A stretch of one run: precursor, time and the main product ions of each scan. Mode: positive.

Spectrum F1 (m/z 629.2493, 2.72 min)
BEGIN PEAKS
[107.0481,52]
[108.0518,7]
[180.1021,11]
[188.0695,8]
[236.1073,26]
[294.1120,92]
[303.1734,11]
[311.1351,10]
[340.1370,10]
[342.1493,29]
[343.1517,16]
[400.1534,100]
[401.1557,22]
[401.3000,7]
[417.1888,23]
[418.1825,16]
[506.2027,50]
[507.1990,11]
END PEAKS

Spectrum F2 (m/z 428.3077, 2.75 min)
BEGIN PEAKS
[100.0745,31]
[109.0714,17]
[128.0684,100]
[140.1094,41]
[147.1141,17]
[156.0983,23]
[159.1189,18]
[161.0985,21]
[161.1308,54]
[166.0827,17]
[171.1217,19]
[187.0724,19]
[213.0968,15]
[240.1002,19]
[255.2091,28]
[271.2069,50]
[273.2180,16]
[355.0118,17]
END PEAKS

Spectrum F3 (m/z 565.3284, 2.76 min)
BEGIN PEAKS
[180.1056,7]
[245.0469,7]
[255.1531,16]
[287.1870,8]
[299.1714,7]
[300.1873,24]
[315.1691,71]
[316.1780,14]
[412.2560,21]
[413.2692,7]
[422.2434,100]
[423.2491,43]
[424.2516,12]
[440.2534,11]
[441.2599,13]
[442.2672,10]
[547.3310,13]
[563.3511,9]
END PEAKS

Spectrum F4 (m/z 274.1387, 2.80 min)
BEGIN PEAKS
[105.0686,5]
[115.0511,32]
[123.0441,15]
[133.0630,13]
[143.0347,7]
[143.0495,13]
[147.0437,32]
[151.0973,11]
[152.1049,11]
[161.0596,22]
[162.0628,8]
[171.0417,28]
[172.0433,7]
[189.0539,100]
[190.0576,12]
[211.0759,5]
[246.1467,6]
[272.1447,7]
END PEAKS

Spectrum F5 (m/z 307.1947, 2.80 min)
BEGIN PEAKS
[105.0720,2]
[108.0798,3]
[110.0938,6]
[119.0831,3]
[121.0841,2]
[122.0950,56]
[123.0997,6]
[126.0914,4]
[136.0741,3]
[136.1114,6]
[159.0350,2]
[164.1063,10]
[165.0944,2]
[180.1022,5]
[182.1168,100]
[183.1176,16]
[247.1808,12]
[248.1853,3]
END PEAKS

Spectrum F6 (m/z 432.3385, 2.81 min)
BEGIN PEAKS
[93.0720,3]
[131.0869,3]
[159.1161,8]
[161.1319,43]
[162.1299,5]
[255.2115,32]
[256.2145,4]
[273.2202,75]
[274.2258,16]
[381.1689,4]
[385.3173,6]
[412.3167,4]
[414.3372,100]
[415.2797,4]
[415.3398,31]
[416.3364,4]
[429.3270,3]
[430.3311,4]
END PEAKS

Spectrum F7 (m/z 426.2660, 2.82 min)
BEGIN PEAKS
[122.0947,9]
[126.0891,3]
[134.0942,4]
[136.1079,3]
[178.0810,4]
[180.1038,3]
[206.0435,3]
[227.1522,6]
[228.1604,2]
[241.1628,3]
[242.1804,4]
[271.1358,2]
[272.1508,11]
[282.1097,2]
[300.1826,13]
[301.1908,100]
[302.1924,22]
[303.1688,7]
END PEAKS

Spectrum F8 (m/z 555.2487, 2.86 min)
BEGIN PEAKS
[126.0879,50]
[141.0894,53]
[151.0712,36]
[152.0688,36]
[182.0975,31]
[213.1464,43]
[227.1164,30]
[245.1018,32]
[255.1194,31]
[290.0848,30]
[367.1175,29]
[375.1925,34]
[448.1610,42]
[476.4414,31]
[495.2557,53]
[509.2133,32]
[537.2457,39]
[553.2478,100]
END PEAKS

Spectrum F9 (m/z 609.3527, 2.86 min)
BEGIN PEAKS
[124.0770,3]
[180.1002,30]
[192.0977,3]
[303.1710,6]
[343.1734,3]
[358.1889,8]
[359.1971,72]
[360.2008,18]
[361.1996,5]
[447.0651,3]
[464.1283,3]
[482.1468,10]
[483.1482,3]
[484.1514,3]
[484.2800,100]
[485.2792,21]
[486.2867,6]
[607.2189,3]
END PEAKS

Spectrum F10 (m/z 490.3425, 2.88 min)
BEGIN PEAKS
[135.0791,28]
[147.0797,13]
[147.1156,4]
[149.0951,13]
[159.1156,5]
[161.1316,34]
[162.1350,4]
[255.2097,32]
[256.2140,6]
[273.2207,100]
[274.2231,15]
[383.2943,10]
[395.2964,8]
[412.3203,27]
[413.3239,8]
[443.3146,17]
[444.3150,5]
[472.3416,4]
END PEAKS

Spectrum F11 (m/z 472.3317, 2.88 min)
BEGIN PEAKS
[107.0854,6]
[119.0862,7]
[135.0796,28]
[147.0781,13]
[147.1163,7]
[149.0955,16]
[159.1149,11]
[161.1307,49]
[162.1340,9]
[164.1038,6]
[255.2106,45]
[256.2119,9]
[273.2214,100]
[274.2249,17]
[383.2958,10]
[412.3192,24]
[413.3200,14]
[443.3156,14]
END PEAKS

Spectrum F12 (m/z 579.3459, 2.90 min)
BEGIN PEAKS
[297.1606,14]
[299.1743,31]
[300.1827,9]
[316.1182,10]
[329.1837,7]
[350.2206,10]
[394.2122,11]
[408.2243,9]
[422.2435,100]
[423.2510,73]
[424.2596,60]
[425.2664,9]
[436.1746,48]
[437.1743,18]
[454.1776,9]
[547.3269,32]
[548.3275,10]
[549.3436,25]
END PEAKS

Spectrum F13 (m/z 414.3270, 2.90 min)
BEGIN PEAKS
[93.0687,22]
[107.0843,22]
[112.0736,100]
[121.1000,25]
[131.0875,34]
[133.0620,21]
[140.1044,45]
[142.9381,81]
[143.0804,23]
[147.1189,62]
[159.1139,29]
[161.1306,54]
[197.1286,28]
[255.2125,37]
[262.1368,21]
[273.2226,50]
[396.7389,21]
[412.3289,37]
END PEAKS

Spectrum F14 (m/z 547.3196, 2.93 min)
BEGIN PEAKS
[112.0737,1]
[180.0988,2]
[227.1583,1]
[257.1608,1]
[297.1616,1]
[298.1662,3]
[299.1749,100]
[300.1811,32]
[301.1903,19]
[394.2099,2]
[422.2422,7]
[423.2525,7]
[424.2589,20]
[425.2618,4]
[426.2732,15]
[427.2791,3]
[545.3391,1]
[547.3229,8]
END PEAKS

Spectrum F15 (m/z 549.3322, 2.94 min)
BEGIN PEAKS
[122.0943,2]
[124.0751,2]
[126.0900,3]
[136.1112,3]
[166.0850,6]
[180.1006,3]
[257.1645,3]
[299.1751,23]
[300.1811,16]
[301.1902,100]
[302.1932,24]
[303.1733,2]
[303.1942,2]
[424.2589,92]
[425.2621,25]
[426.2741,74]
[427.2771,23]
[428.2788,3]
END PEAKS

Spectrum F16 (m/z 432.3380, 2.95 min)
BEGIN PEAKS
[84.0785,1]
[112.0741,21]
[113.0773,2]
[124.1097,3]
[140.1062,2]
[147.1156,2]
[161.1317,5]
[162.1318,1]
[255.2103,3]
[273.2199,6]
[274.2211,1]
[414.3359,100]
[415.3400,27]
[416.3452,5]
END PEAKS

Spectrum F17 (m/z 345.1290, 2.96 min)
BEGIN PEAKS
[165.0686,24]
[166.0766,62]
[167.0795,8]
[193.0746,3]
[199.0336,2]
[201.0461,100]
[202.0491,16]
[203.0430,28]
[204.0466,1]
END PEAKS

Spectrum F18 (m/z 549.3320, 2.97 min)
BEGIN PEAKS
[227.1532,2]
[285.1586,1]
[299.1743,50]
[300.1817,100]
[301.1855,21]
[302.1893,2]
[424.2585,13]
[425.2653,18]
[426.2711,6]
[427.2745,1]
END PEAKS

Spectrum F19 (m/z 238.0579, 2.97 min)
BEGIN PEAKS
[101.0411,8]
[102.0429,36]
[115.0544,32]
[128.0535,8]
[129.0668,11]
[137.0151,100]
[139.0128,29]
[140.0272,8]
[142.0640,55]
[143.0727,72]
[163.0296,13]
[165.0094,43]
[166.0147,8]
[167.0068,14]
[170.0587,31]
[178.0400,42]
[180.0408,11]
[206.0357,18]
END PEAKS

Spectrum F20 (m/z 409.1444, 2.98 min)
BEGIN PEAKS
[165.0096,31]
[170.0589,41]
[178.0403,16]
[206.0359,100]
[208.0356,31]
[208.0597,92]
[220.0517,75]
[222.0481,20]
[232.0510,15]
[238.0628,59]
[240.0601,13]
[248.0462,25]
[260.0464,27]
[288.0426,16]
[294.0883,29]
[334.0837,58]
[336.0805,15]
[377.1253,22]
END PEAKS

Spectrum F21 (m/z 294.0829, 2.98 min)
BEGIN PEAKS
[115.0522,13]
[128.0482,10]
[141.0084,6]
[149.0135,100]
[150.0139,9]
[151.0121,22]
[157.0866,13]
[170.0578,6]
[177.0099,10]
[184.0781,10]
[185.0807,14]
[198.0505,7]
[213.0795,14]
[220.0523,96]
[221.0568,8]
[222.0490,24]
[237.1101,6]
[248.0420,9]
END PEAKS

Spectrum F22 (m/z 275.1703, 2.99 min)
BEGIN PEAKS
[110.0573,27]
[124.0744,24]
[136.0737,32]
[136.1084,24]
[164.0700,32]
[183.0925,16]
[197.1060,34]
[198.1133,53]
[211.1219,39]
[212.1293,30]
[225.1387,100]
[226.1455,69]
[227.1538,72]
[238.1582,17]
[239.1558,38]
[240.1605,45]
[241.1694,99]
[242.1727,29]
END PEAKS

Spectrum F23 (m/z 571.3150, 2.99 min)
BEGIN PEAKS
[148.0719,17]
[299.1375,40]
[299.1750,43]
[300.1439,18]
[300.1825,100]
[321.1590,52]
[322.1625,75]
[323.1750,43]
[324.1740,18]
[402.2531,17]
[425.2678,22]
[446.2395,70]
[447.2468,42]
[448.2537,58]
[449.2614,22]
[466.2347,75]
[467.2321,26]
[549.3404,38]
END PEAKS

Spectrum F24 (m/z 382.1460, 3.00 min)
BEGIN PEAKS
[124.0759,2]
[134.0426,2]
[149.9579,2]
[182.0488,100]
[183.0527,9]
[184.0430,3]
[194.0484,30]
[195.0454,3]
[232.1221,2]
[243.0680,2]
[247.9271,2]
[250.1111,46]
[251.1196,3]
[255.0869,3]
[274.9268,3]
[313.9469,2]
[348.2986,3]
[373.9627,3]
END PEAKS

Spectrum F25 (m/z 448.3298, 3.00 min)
BEGIN PEAKS
[107.0862,6]
[133.0969,5]
[139.0374,6]
[156.1036,7]
[159.1193,5]
[161.1247,10]
[173.1321,6]
[255.2087,33]
[256.2115,6]
[273.2220,42]
[274.2285,18]
[355.2670,5]
[412.3139,6]
[428.3145,13]
[430.3318,100]
[431.3343,36]
[445.3842,32]
[446.3933,9]
END PEAKS

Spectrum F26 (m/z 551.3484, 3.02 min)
BEGIN PEAKS
[227.1542,2]
[241.1692,1]
[285.1584,2]
[299.1745,45]
[300.1820,100]
[301.1869,35]
[302.1905,5]
[424.2590,9]
[425.2660,14]
[426.2734,35]
[427.2769,10]
[428.2819,2]
[549.3417,16]
END PEAKS

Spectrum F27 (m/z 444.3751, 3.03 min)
BEGIN PEAKS
[95.0854,24]
[133.0435,19]
[150.0992,21]
[156.0922,20]
[158.1123,22]
[161.1362,47]
[163.1173,24]
[164.0735,22]
[168.1005,43]
[171.0903,20]
[180.1449,19]
[255.2068,32]
[271.2038,55]
[281.1308,21]
[301.1511,20]
[388.1563,21]
[428.3162,100]
END PEAKS

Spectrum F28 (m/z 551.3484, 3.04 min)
BEGIN PEAKS
[122.0948,1]
[126.0897,3]
[136.1105,1]
[166.0850,2]
[180.1011,2]
[259.1809,1]
[299.1750,10]
[300.1820,23]
[301.1898,67]
[302.1934,12]
[303.1715,2]
[303.1908,1]
[424.2581,2]
[425.2645,3]
[426.2738,100]
[427.2768,29]
[428.2806,4]
[549.3431,3]
END PEAKS

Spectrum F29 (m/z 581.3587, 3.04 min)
BEGIN PEAKS
[257.1633,15]
[285.1592,10]
[286.1641,9]
[299.1775,14]
[300.1809,64]
[301.1859,7]
[329.1816,13]
[394.2162,10]
[406.2447,6]
[422.2446,63]
[423.2466,44]
[424.2599,100]
[425.2636,34]
[426.2778,9]
[455.2456,5]
[547.3276,14]
[549.3420,49]
[550.3444,24]
END PEAKS

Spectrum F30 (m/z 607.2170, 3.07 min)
BEGIN PEAKS
[168.1002,14]
[180.0985,5]
[293.1871,6]
[299.1395,6]
[301.1533,8]
[315.0493,100]
[316.0515,23]
[348.2047,5]
[392.1970,3]
[406.2080,4]
[421.2379,4]
[464.2178,23]
[465.2215,19]
[466.2303,7]
[467.2348,3]
[480.1256,8]
[589.2999,9]
[590.3011,3]
END PEAKS

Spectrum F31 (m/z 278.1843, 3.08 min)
BEGIN PEAKS
[91.0528,19]
[105.0684,30]
[117.0681,30]
[129.0676,16]
[155.0844,28]
[178.0765,29]
[179.0839,36]
[191.0844,100]
[192.0901,29]
[193.0992,14]
[203.0847,32]
[204.0923,32]
[205.1002,53]
[217.0995,11]
[218.1079,67]
[219.1125,14]
[233.1315,56]
[234.1345,11]
END PEAKS

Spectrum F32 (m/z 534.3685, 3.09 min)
BEGIN PEAKS
[121.0636,5]
[147.1151,6]
[161.0938,5]
[161.1325,8]
[178.1221,7]
[255.2106,6]
[281.2266,12]
[299.2362,34]
[300.2403,6]
[317.2487,18]
[318.2489,6]
[427.3172,27]
[428.3229,6]
[456.3470,28]
[457.3513,10]
[474.3568,100]
[475.3594,25]
[516.3673,18]
END PEAKS

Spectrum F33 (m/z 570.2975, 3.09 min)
BEGIN PEAKS
[161.1290,11]
[179.1180,8]
[209.0796,12]
[255.2075,20]
[273.2229,35]
[274.2252,7]
[383.2923,29]
[384.2938,11]
[412.3188,40]
[413.3238,15]
[430.3296,100]
[431.3336,30]
[432.3396,7]
[472.3415,10]
[473.3538,8]
[490.3538,46]
[491.3559,22]
[510.2843,24]
END PEAKS

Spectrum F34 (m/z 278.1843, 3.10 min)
BEGIN PEAKS
[91.0523,25]
[105.0681,36]
[115.0528,13]
[117.0681,41]
[129.0677,18]
[155.0838,29]
[178.0763,32]
[179.0841,39]
[191.0843,100]
[192.0902,29]
[193.0991,15]
[203.0851,32]
[204.0917,35]
[205.0998,53]
[217.1004,13]
[218.1078,70]
[219.1113,12]
[233.1310,56]
END PEAKS

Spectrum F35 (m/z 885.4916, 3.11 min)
BEGIN PEAKS
[156.0708,27]
[173.0822,32]
[180.0984,40]
[217.0745,25]
[343.1632,42]
[344.1601,26]
[356.2281,18]
[411.2203,22]
[456.2533,34]
[468.2480,66]
[469.2587,61]
[581.3421,20]
[593.3317,100]
[594.3364,50]
[760.4294,81]
[761.3347,19]
[761.4370,32]
[883.4959,30]
END PEAKS

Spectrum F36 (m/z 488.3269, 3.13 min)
BEGIN PEAKS
[121.0640,6]
[135.0791,13]
[161.0946,11]
[161.1310,35]
[165.0889,11]
[178.1214,9]
[255.2106,26]
[271.2047,31]
[273.2204,72]
[274.2230,9]
[383.2922,36]
[384.2998,8]
[410.3040,7]
[412.3199,34]
[413.3224,10]
[430.3300,100]
[431.3334,25]
[472.3410,18]
END PEAKS

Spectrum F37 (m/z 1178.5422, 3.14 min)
BEGIN PEAKS
[126.0520,21]
[138.0532,27]
[155.0663,28]
[161.0896,14]
[167.0305,19]
[168.0646,19]
[186.0756,41]
[189.0861,11]
[197.0446,17]
[204.0854,60]
[205.0898,10]
[205.1028,10]
[217.0805,24]
[218.0813,10]
[274.0917,100]
[275.0958,12]
[288.1204,13]
[292.1032,22]
END PEAKS

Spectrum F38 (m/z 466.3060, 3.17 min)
BEGIN PEAKS
[158.0786,17]
[159.1167,15]
[187.1477,14]
[199.1469,31]
[209.1313,45]
[210.1344,15]
[211.1462,21]
[213.1625,32]
[223.1481,15]
[227.1432,52]
[227.1798,27]
[229.1579,16]
[319.2397,53]
[320.2445,16]
[337.2510,97]
[338.2552,22]
[412.2824,100]
[413.2864,27]
END PEAKS

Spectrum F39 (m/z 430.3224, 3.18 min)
BEGIN PEAKS
[112.0739,23]
[119.0814,3]
[140.1060,3]
[159.1147,4]
[161.1294,11]
[162.1328,6]
[209.1301,3]
[213.1621,3]
[255.2120,5]
[271.2045,8]
[272.2076,6]
[273.2046,3]
[273.2235,6]
[319.2334,3]
[412.3194,100]
[413.3213,27]
[414.3333,32]
[415.3398,11]
END PEAKS

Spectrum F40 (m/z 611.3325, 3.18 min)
BEGIN PEAKS
[108.0766,8]
[120.0779,5]
[126.0896,9]
[150.0911,37]
[151.0936,8]
[168.1007,100]
[169.1037,24]
[180.1008,39]
[194.0826,8]
[233.1659,7]
[275.1725,56]
[276.1791,16]
[287.1422,7]
[293.1853,74]
[294.1880,12]
[301.1514,8]
[305.1447,7]
[609.3295,6]
END PEAKS

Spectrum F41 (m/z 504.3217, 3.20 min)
BEGIN PEAKS
[100.0339,6]
[161.1308,33]
[170.0819,7]
[179.0675,14]
[192.1004,10]
[193.0846,12]
[196.0963,10]
[210.1107,10]
[215.1790,6]
[255.2091,43]
[273.2213,100]
[274.2238,26]
[357.2764,9]
[415.2820,8]
[426.3012,16]
[444.3092,64]
[445.3164,17]
[486.3211,12]
END PEAKS

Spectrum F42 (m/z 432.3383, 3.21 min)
BEGIN PEAKS
[112.0740,18]
[119.0869,2]
[147.1145,3]
[159.1133,2]
[161.1307,9]
[255.2081,7]
[271.2029,8]
[272.2116,2]
[273.2236,9]
[274.2225,2]
[412.3181,12]
[413.3246,6]
[414.2450,2]
[414.3346,100]
[415.2861,2]
[415.3376,27]
[416.3422,5]
[430.3294,2]
END PEAKS

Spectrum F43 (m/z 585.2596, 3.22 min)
BEGIN PEAKS
[226.0840,10]
[267.1124,27]
[271.1072,10]
[282.1106,10]
[283.1224,10]
[285.1232,78]
[286.1264,19]
[287.1380,42]
[299.1382,100]
[300.1370,17]
[495.2031,15]
[508.2288,13]
[540.2618,10]
[558.0113,23]
[568.2455,37]
[569.2530,11]
[582.2761,46]
[583.2886,25]
END PEAKS

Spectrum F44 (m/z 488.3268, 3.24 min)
BEGIN PEAKS
[121.0659,7]
[135.0799,9]
[156.1011,7]
[161.0945,13]
[161.1306,43]
[271.2052,93]
[272.2073,13]
[273.2202,17]
[381.2763,38]
[382.2807,12]
[383.2929,7]
[410.3065,44]
[411.3042,18]
[428.3149,100]
[429.3157,29]
[430.3276,13]
[470.3241,19]
[488.3314,34]
END PEAKS

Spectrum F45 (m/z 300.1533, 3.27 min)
BEGIN PEAKS
[103.0518,8]
[112.0733,6]
[115.0537,9]
[131.0471,19]
[141.0680,100]
[144.0549,10]
[151.0962,7]
[153.0181,11]
[166.0796,6]
[169.0636,100]
[173.0555,8]
[175.0750,7]
[187.0740,32]
[197.0579,16]
[201.0536,7]
[201.1357,7]
[215.0687,24]
[243.1507,18]
END PEAKS

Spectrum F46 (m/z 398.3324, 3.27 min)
BEGIN PEAKS
[115.9585,46]
[120.0758,11]
[126.1303,12]
[131.9699,20]
[133.9673,25]
[147.1120,13]
[201.0810,11]
[209.0831,11]
[213.1630,15]
[236.0723,11]
[243.9396,13]
[291.9517,10]
[293.1172,11]
[337.2010,20]
[375.9612,12]
[381.3129,14]
[396.2614,13]
[396.3227,100]
END PEAKS

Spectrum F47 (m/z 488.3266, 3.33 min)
BEGIN PEAKS
[121.0629,9]
[161.0945,10]
[161.1309,30]
[165.0909,7]
[255.2099,11]
[271.2046,80]
[272.2087,17]
[273.2197,15]
[381.2770,36]
[382.2805,9]
[383.2901,10]
[410.3031,44]
[411.3064,12]
[412.3186,9]
[428.3142,100]
[429.3174,30]
[430.3289,27]
[470.3241,16]
END PEAKS

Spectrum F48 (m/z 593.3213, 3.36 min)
BEGIN PEAKS
[126.0926,7]
[159.1229,3]
[168.0904,3]
[180.1003,65]
[181.1038,4]
[184.0726,3]
[289.1539,4]
[299.0540,8]
[299.1434,9]
[299.1774,5]
[301.1533,100]
[302.1565,22]
[303.1629,7]
[305.1800,5]
[330.0959,3]
[345.1801,6]
[467.2383,4]
[470.2640,9]
END PEAKS

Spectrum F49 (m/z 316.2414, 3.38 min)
BEGIN PEAKS
[85.0268,100]
[86.0300,8]
[95.0810,5]
[107.0840,4]
[131.0853,4]
[135.1101,5]
[144.1014,42]
[159.1085,7]
[175.1263,4]
[189.0903,4]
[219.0754,4]
[257.1738,25]
[258.1787,9]
END PEAKS

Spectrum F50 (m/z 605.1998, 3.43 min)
BEGIN PEAKS
[126.0909,2]
[150.0885,2]
[166.0835,2]
[168.1021,2]
[287.1428,1]
[312.0901,2]
[315.0501,11]
[316.0471,1]
[329.0242,2]
[339.2202,2]
[406.0902,3]
[434.1186,2]
[479.1227,5]
[480.0269,2]
[480.1281,100]
[481.1313,29]
[482.1317,6]
[603.2115,2]
END PEAKS

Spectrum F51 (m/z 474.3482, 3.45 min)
BEGIN PEAKS
[131.0840,6]
[147.1148,5]
[149.0956,19]
[161.1316,27]
[162.1334,7]
[163.1108,12]
[255.2114,31]
[256.2123,6]
[273.2202,98]
[274.2251,20]
[385.3080,28]
[386.3127,7]
[396.3249,16]
[397.3188,5]
[414.3352,100]
[415.3394,33]
[416.3398,4]
[456.3463,14]
END PEAKS

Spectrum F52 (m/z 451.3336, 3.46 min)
BEGIN PEAKS
[86.0568,7]
[143.0827,6]
[149.1328,5]
[159.1152,7]
[161.1365,7]
[171.1158,6]
[183.1174,7]
[211.1476,5]
[213.1609,7]
[251.1734,6]
[258.0326,14]
[286.0262,100]
[287.0277,12]
[288.0201,36]
[289.0285,8]
[318.0534,10]
[397.3080,8]
[415.3179,6]
END PEAKS

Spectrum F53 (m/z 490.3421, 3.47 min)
BEGIN PEAKS
[121.0634,5]
[161.0947,5]
[161.1314,6]
[165.0891,5]
[178.1215,5]
[255.2100,31]
[256.2130,6]
[273.2202,46]
[274.2240,9]
[383.2932,29]
[384.2967,8]
[412.3194,30]
[413.3221,9]
[430.3299,100]
[431.3333,30]
[432.3384,4]
[472.3406,15]
[473.3439,5]
END PEAKS

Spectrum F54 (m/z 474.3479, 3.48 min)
BEGIN PEAKS
[147.1160,6]
[149.0950,23]
[159.1149,5]
[161.1308,25]
[162.1294,4]
[163.1101,10]
[255.2093,23]
[273.2198,100]
[274.2230,15]
[385.3093,23]
[386.3147,9]
[396.3242,15]
[397.3226,6]
[414.3351,86]
[415.3369,26]
[456.3450,13]
[457.3468,5]
[474.3526,23]
END PEAKS

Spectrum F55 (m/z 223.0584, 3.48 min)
BEGIN PEAKS
[132.9555,6]
[151.0218,12]
[163.0651,7]
[169.0302,15]
[170.0344,6]
[171.0119,9]
[189.0161,8]
[190.9990,93]
[192.0005,16]
[192.9947,13]
[196.9724,18]
[207.0013,8]
[207.0325,95]
[208.0317,20]
[209.0110,100]
[210.0136,33]
[211.0104,11]
[214.9895,10]
END PEAKS

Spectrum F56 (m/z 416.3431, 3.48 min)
BEGIN PEAKS
[114.0893,6]
[121.0990,6]
[124.1101,6]
[126.1262,10]
[135.1151,6]
[145.0998,7]
[147.1154,17]
[159.1156,12]
[161.1312,95]
[162.1344,12]
[163.1108,6]
[173.1321,7]
[255.2095,66]
[256.2136,16]
[273.2202,100]
[274.2246,18]
[398.3400,88]
[399.3441,25]
END PEAKS

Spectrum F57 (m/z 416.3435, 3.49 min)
BEGIN PEAKS
[114.0902,7]
[124.1106,7]
[126.1259,11]
[133.0997,6]
[135.1155,5]
[145.1006,7]
[147.1157,18]
[159.1158,12]
[161.1314,100]
[162.1351,13]
[163.1108,5]
[173.1311,7]
[255.2100,68]
[256.2130,15]
[273.2202,81]
[274.2240,16]
[398.3406,85]
[399.3433,25]
END PEAKS

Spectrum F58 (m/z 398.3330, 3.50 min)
BEGIN PEAKS
[98.0954,100]
END PEAKS

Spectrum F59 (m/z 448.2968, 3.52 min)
BEGIN PEAKS
[105.0679,15]
[133.0641,24]
[145.0993,33]
[147.1137,14]
[149.1313,16]
[159.1165,20]
[199.1470,28]
[201.1651,19]
[213.1594,20]
[215.1822,20]
[253.1969,13]
[255.1725,14]
[271.2045,13]
[309.2570,100]
[310.2586,25]
[337.2549,24]
[355.2628,38]
[356.2631,16]
END PEAKS

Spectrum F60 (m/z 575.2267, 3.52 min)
BEGIN PEAKS
[153.0559,6]
[168.1000,7]
[180.1018,11]
[181.0805,7]
[183.0249,9]
[239.0672,6]
[269.1431,6]
[285.0745,13]
[312.0823,11]
[329.0823,8]
[330.0984,93]
[331.1005,10]
[449.1394,18]
[450.0777,7]
[450.1527,100]
[451.1560,24]
[455.1779,8]
[572.0474,7]
END PEAKS

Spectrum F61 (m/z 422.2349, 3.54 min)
BEGIN PEAKS
[108.0768,3]
[109.0832,2]
[126.0873,2]
[130.0636,100]
[131.0666,7]
[138.0905,2]
[147.1154,1]
[150.0901,5]
[168.1020,39]
[169.1038,4]
[180.1003,29]
[181.1044,4]
[182.1254,1]
[275.1746,3]
[286.0279,4]
[293.1862,3]
[295.1443,4]
[296.1510,2]
END PEAKS

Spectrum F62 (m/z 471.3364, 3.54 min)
BEGIN PEAKS
[95.0827,12]
[133.1004,20]
[145.1006,12]
[147.1093,15]
[149.0938,34]
[149.1335,13]
[159.1153,28]
[161.1332,58]
[173.1311,14]
[187.1479,14]
[189.1630,25]
[201.1628,22]
[205.1584,26]
[219.1769,12]
[273.2199,81]
[385.3087,34]
[396.3280,23]
[414.3356,100]
END PEAKS

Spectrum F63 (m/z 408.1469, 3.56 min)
BEGIN PEAKS
[206.0837,7]
[207.0877,1]
[208.0769,2]
[209.0760,1]
[235.0861,4]
[247.0864,2]
[263.0803,100]
[264.0825,17]
[265.0888,2]
[281.0909,22]
[282.0969,3]
[291.0785,5]
[309.0871,14]
[310.0905,3]
[339.2138,2]
[362.1437,1]
[363.1477,1]
[408.1530,2]
END PEAKS

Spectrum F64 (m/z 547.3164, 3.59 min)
BEGIN PEAKS
[243.1496,1]
[255.1487,40]
[256.1525,8]
[257.1609,2]
[271.1433,3]
[362.2213,3]
[363.2273,1]
[404.2317,2]
[422.2426,100]
[423.2456,28]
[424.2498,4]
END PEAKS

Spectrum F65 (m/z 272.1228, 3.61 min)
BEGIN PEAKS
[91.0533,6]
[98.0588,8]
[102.0869,7]
[103.0449,7]
[115.0519,21]
[133.1008,6]
[135.0420,43]
[137.0817,5]
[143.0463,25]
[144.0472,5]
[171.0432,18]
[172.0491,8]
[173.0569,9]
[174.0628,7]
[180.1193,5]
[201.0533,100]
[202.0559,14]
[204.0958,6]
END PEAKS

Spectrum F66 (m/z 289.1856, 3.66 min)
BEGIN PEAKS
[198.0770,15]
[199.0862,42]
[213.0739,10]
[213.1029,47]
[214.1071,21]
[227.1158,25]
[228.1257,56]
[229.1306,27]
[241.1392,17]
[242.1447,13]
[243.1131,11]
[243.1480,100]
[244.1461,11]
[257.1643,47]
[258.1725,94]
[259.1432,45]
[260.1442,10]
[274.1633,11]
END PEAKS

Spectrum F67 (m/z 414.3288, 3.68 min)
BEGIN PEAKS
[107.0869,7]
[124.1100,8]
[126.1241,7]
[147.1165,19]
[159.1177,14]
[161.1308,97]
[162.1388,13]
[163.1124,8]
[180.0977,7]
[213.1656,8]
[253.1965,15]
[255.2123,42]
[271.2040,100]
[272.2059,13]
[273.2212,18]
[396.3279,56]
[397.3279,26]
[398.3386,30]
END PEAKS

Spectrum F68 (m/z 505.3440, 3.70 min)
BEGIN PEAKS
[127.1105,2]
[135.1151,2]
[168.1035,2]
[227.1506,2]
[241.1675,6]
[242.1771,2]
[255.1844,100]
[256.1903,72]
[257.1972,16]
[258.1970,2]
[366.2511,2]
[378.2532,4]
[379.2673,4]
[380.2659,11]
[381.2755,13]
[382.2811,6]
[503.3224,3]
[503.3556,3]
END PEAKS

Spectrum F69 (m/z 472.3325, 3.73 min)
BEGIN PEAKS
[121.1006,6]
[131.0839,10]
[135.1184,5]
[149.0942,10]
[161.1315,24]
[163.1120,8]
[183.1130,5]
[189.1658,5]
[211.0922,6]
[253.1940,9]
[271.2055,100]
[272.2077,11]
[383.2920,8]
[394.3098,7]
[395.2992,14]
[396.2955,7]
[412.3195,61]
[413.3209,14]
END PEAKS

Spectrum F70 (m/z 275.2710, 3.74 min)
BEGIN PEAKS
[88.0747,18]
[93.0694,3]
[102.0903,14]
[106.0835,27]
[118.0666,3]
[119.0845,3]
[120.0787,3]
[137.0587,6]
[155.0903,3]
[207.1142,3]
[212.2365,19]
[213.2417,3]
[230.2490,20]
[234.9514,3]
[245.1613,3]
[246.1642,3]
[256.2621,100]
[257.2670,15]
END PEAKS

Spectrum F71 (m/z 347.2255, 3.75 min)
BEGIN PEAKS
[130.0628,17]
[136.0616,9]
[146.0566,10]
[149.0702,45]
[158.0591,19]
[159.0666,15]
[160.0699,9]
[161.0706,13]
[175.0858,100]
[176.0893,15]
[192.0644,29]
[218.0799,51]
[219.0807,12]
[221.0916,45]
[244.2055,14]
[270.1855,16]
[287.2114,35]
[330.2078,15]
END PEAKS

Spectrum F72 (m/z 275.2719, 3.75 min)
BEGIN PEAKS
[83.0869,4]
[88.0745,14]
[91.0518,4]
[102.0897,17]
[106.0848,42]
[130.1230,3]
[133.0990,5]
[137.0637,4]
[199.1206,3]
[212.2342,16]
[213.2425,3]
[228.2321,4]
[230.2463,18]
[231.2514,3]
[245.1645,4]
[253.1149,4]
[256.2622,100]
[257.2656,25]
END PEAKS

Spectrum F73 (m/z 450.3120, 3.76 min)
BEGIN PEAKS
[133.1008,18]
[147.1150,19]
[149.1317,19]
[158.0809,33]
[161.1310,21]
[163.1101,17]
[175.1478,27]
[177.1257,28]
[187.1482,17]
[189.1626,20]
[201.1627,66]
[213.1611,16]
[215.1789,49]
[321.2558,58]
[339.2682,86]
[340.2695,16]
[414.3001,100]
[415.3036,34]
END PEAKS

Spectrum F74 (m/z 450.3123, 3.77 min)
BEGIN PEAKS
[121.1001,20]
[147.1160,26]
[149.1316,34]
[158.0801,38]
[161.1289,29]
[175.1478,34]
[177.1259,33]
[189.1638,24]
[201.1632,75]
[213.1622,18]
[215.1787,64]
[238.1448,18]
[254.2009,20]
[321.2573,66]
[339.2680,100]
[340.2726,22]
[414.2994,98]
[415.3063,22]
END PEAKS

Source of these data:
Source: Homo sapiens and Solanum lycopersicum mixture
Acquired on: maXis
Preparation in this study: Extraction in 70/30 MeOH/water, Oasis HLB SPE, resuspension with amitriptyline internal standard. UHPLC on Kinetex C18 or C18 polar columns, Maxis II qTOF, positive mode, triplicate injections.
Study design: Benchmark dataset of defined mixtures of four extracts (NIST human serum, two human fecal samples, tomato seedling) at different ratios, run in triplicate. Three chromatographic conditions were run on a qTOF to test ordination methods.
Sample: extract: 70/30 methanol/water, SPE Oasis HLB; material: mixture of human serum (NIST SRM 1950), human fecal extracts and tomato seedling extract; serum percent: 50
Data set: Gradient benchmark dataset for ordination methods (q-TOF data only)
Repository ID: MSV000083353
